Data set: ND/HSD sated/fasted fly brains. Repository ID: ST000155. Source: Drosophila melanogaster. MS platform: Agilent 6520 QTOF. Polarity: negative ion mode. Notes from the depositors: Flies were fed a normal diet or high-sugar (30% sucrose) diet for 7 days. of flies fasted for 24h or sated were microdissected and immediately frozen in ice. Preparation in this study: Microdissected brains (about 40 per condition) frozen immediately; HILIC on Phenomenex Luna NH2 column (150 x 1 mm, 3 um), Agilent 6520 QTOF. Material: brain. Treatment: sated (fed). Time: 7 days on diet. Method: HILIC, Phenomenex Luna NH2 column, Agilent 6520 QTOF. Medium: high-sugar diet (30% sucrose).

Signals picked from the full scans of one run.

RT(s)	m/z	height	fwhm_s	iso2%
1100	312.899	9.5e2	31	-
1101	272.090	9.6e2	8	-
1103	270.884	9.0e2	14	-
1105	328.059	9.9e2	19	-
1108	157.124	1.3e3	26	-
1109	442.866	1.2e3	32	-
1109	372.865	9.0e2	38	-
1110	214.912	1.7e3	17	-
1110	321.088	1.1e3	16	-
1111	352.858	2.2e3	44	-
1111	173.107	8.3e2	25	-
1112	294.890	1.8e3	50	-
1112	338.896	9.7e2	15	-
1112	440.874	9.4e2	24	-
1112	176.981	8.4e2	29	-
1114	293.890	2.2e3	40	-
1114	430.834	1.1e3	40	-
1115	366.887	2.3e3	31	-
1115	196.906	1.4e3	22	-
1115	335.902	1.1e3	26	-
1115	365.888	8.1e2	29	-
1116	370.868	2.4e3	41	-
1116	214.914	1.8e3	46	-
1117	274.881	1.6e3	42	-
1117	268.900	7.8e2	30	-
1118	691.978	8.6e2	21	-
1119	354.856	7.7e2	39	-
1119	297.025	7.6e2	6	-
1120	287.911	1.6e3	13	-
1120	412.824	1.2e3	39	-
1121	234.923	3.3e3	42	-
1121	474.840	2.0e3	23	-
1121	312.902	1.2e3	16	-
1121	729.343	8.2e2	6	-
1121	296.039	7.5e2	7	-
1122	210.928	2.6e3	24	-
1122	164.011	1.9e3	7	-
1122	440.870	1.1e3	25	-
1122	414.869	8.9e2	16	-
1122	358.879	7.6e2	27	-
1123	173.958	3.4e3	88	-
1123	396.865	3.3e3	19	27
1123	156.947	2.2e3	76	-
1123	291.085	1.7e3	7	-
1123	366.985	1.6e3	8	-
1123	335.900	1.5e3	12	-
1123	395.869	8.9e2	30	-
1123	456.832	8.2e2	24	-
1123	114.926	8.1e2	14	-
1124	174.956	2.7e3	53	-
1124	155.947	2.4e3	80	-
1124	176.931	1.3e3	10	-
1124	257.923	1.0e3	16	-
1124	534.809	9.9e2	17	-
1124	188.937	8.1e2	22	-
1124	171.139	7.7e2	45	-
1124	313.056	7.6e2	9	-
1125	194.939	3.0e3	55	-
1125	261.074	2.2e3	5	-
1126	503.962	2.1e3	7	-
1126	138.940	1.4e3	11	-
1126	365.988	1.4e3	8	-
1126	128.035	1.0e3	10	-
1126	152.933	9.0e2	23	-
1126	173.099	8.9e2	10	-
1126	144.067	8.8e2	10	-
1129	143.107	8.9e2	35	-
1130	132.032	2.7e3	10	-
1130	112.040	2.7e3	10	-
1130	141.016	1.5e3	12	-
1130	157.123	1.5e3	30	-
1130	338.893	1.0e3	6	-
1130	70.030	1.0e3	10	-
1130	968.006	8.6e2	15	-
1131	71.014	2.7e3	10	-
1131	218.004	2.3e3	8	-
1131	59.015	2.1e3	12	-
1131	387.043	1.9e3	6	-
1131	393.052	1.4e3	7	-
1131	233.980	1.3e3	12	-
1131	150.935	1.0e3	21	-
1131	134.972	9.5e2	24	-
1131	329.967	8.6e2	7	-
1131	254.905	8.3e2	20	-
1132	369.988	1.6e3	10	-
1132	176.981	1.4e3	15	-
1132	58.031	1.2e3	12	-
1132	152.033	8.5e2	9	-
1138	73.038	8.1e2	5	-
1139	329.039	2.1e3	5	-
1139	71.023	2.0e3	8	-
1139	139.009	1.7e3	7	-
1139	138.950	1.5e3	8	-
1139	173.087	8.7e2	13	-
1140	258.930	3.2e3	11	-
1140	194.949	3.2e3	9	-
1140	174.966	2.3e3	8	-
1140	335.913	1.3e3	5	-
1140	192.913	1.2e3	8	-
1140	270.892	1.0e3	10	-
1140	150.946	9.0e2	12	-
1140	143.118	8.6e2	7	-
1140	187.106	8.3e2	8	-
1141	74.034	2.6e3	8	-
1141	155.957	2.4e3	8	-
1141	136.035	1.3e3	5	-
1141	176.939	1.3e3	8	-
1141	233.933	1.3e3	9	-
1141	134.986	1.1e3	6	-
1141	254.969	1.1e3	9	-
1141	351.020	7.9e2	5	-
1141	94.991	7.8e2	8	-
1142	236.998	2.5e3	11	-
1142	157.133	1.4e3	9	-
1142	314.974	1.4e3	8	-
1142	255.243	1.1e3	9	-
1142	122.043	9.2e2	8	-
1142	466.957	8.7e2	9	-
1142	236.001	8.5e2	7	-
1145	553.082	1.3e3	7	-
1145	317.993	8.6e2	5	-
1145	396.959	8.1e2	9	-
1146	531.095	2.1e3	8	-
1146	351.013	1.3e3	7	-
1146	172.011	1.1e3	8	-
1146	428.986	1.0e3	11	-
1146	525.075	9.2e2	6	-
1147	498.977	2.0e3	5	-
1147	337.004	1.7e3	7	-
1147	356.252	1.4e3	8	-
1147	414.981	9.6e2	12	-
1148	176.050	1.0e3	14	-
1148	114.023	8.4e2	9	-
1148	88.045	7.9e2	11	-
1148	534.815	7.9e2	10	-
1149	310.905	2.6e3	14	-
1149	329.031	1.5e3	10	-
1149	1000.928	9.7e2	15	-
1150	194.942	2.9e3	6	-
1150	156.954	2.4e3	12	-
1150	208.940	2.2e3	5	-
1150	210.928	2.1e3	13	-
1150	335.908	1.6e3	9	-
1150	214.919	1.2e3	17	-
1150	192.909	1.1e3	6	-
1150	255.237	1.0e3	10	-
1151	396.868	3.3e3	25	-
1151	286.917	2.8e3	11	-
1151	233.928	2.0e3	14	-
1151	335.902	1.6e3	14	-
1151	338.898	1.3e3	12	-
1151	122.971	1.0e3	10	-
1151	254.961	9.2e2	14	-
1151	283.272	7.7e2	16	-
1152	207.073	1.9e3	10	-
1152	306.078	1.3e3	12	-
1152	254.908	1.1e3	15	-
1152	440.874	1.1e3	18	-
1152	447.061	1.1e3	11	-
1153	274.890	2.0e3	15	-
1153	474.846	1.8e3	24	-
1153	628.058	1.4e3	8	-
1153	334.867	1.1e3	6	-
1153	412.827	9.1e2	18	-
1153	395.873	9.0e2	9	-
1153	475.842	8.5e2	14	-
1154	118.946	1.4e3	4	-
1154	302.535	8.7e2	7	-
1155	414.875	9.3e2	16	-
1156	173.961	2.9e3	13	-
1156	337.899	1.4e3	9	-
1156	340.931	8.4e2	9	-
1157	366.926	1.8e3	9	-
1157	234.925	1.7e3	11	-
1157	370.872	1.6e3	17	-
1157	198.959	1.5e3	9	-
1157	398.867	8.3e2	14	-
1157	418.907	7.8e2	6	-
1158	122.969	1.7e3	11	-
1158	132.937	1.6e3	14	-
1158	364.893	1.1e3	16	-
1158	59.016	8.4e2	29	-
1159	194.939	2.9e3	16	-
1159	155.948	2.3e3	13	-
1159	157.124	1.5e3	49	-
1159	138.943	1.5e3	18	-
1159	294.889	1.2e3	13	-
1159	318.887	8.2e2	8	-
1160	156.949	2.4e3	14	-
1160	171.067	1.6e3	5	-
1160	587.029	1.4e3	8	-
1160	255.234	1.2e3	23	-
1160	134.975	1.1e3	17	-
1161	270.880	1.2e3	4	-
1161	192.904	1.2e3	13	-
1161	150.935	7.6e2	25	-
1162	207.069	2.0e3	43	-
1162	306.074	1.3e3	14	-
1162	176.933	1.2e3	9	-
1162	395.866	1.1e3	15	-
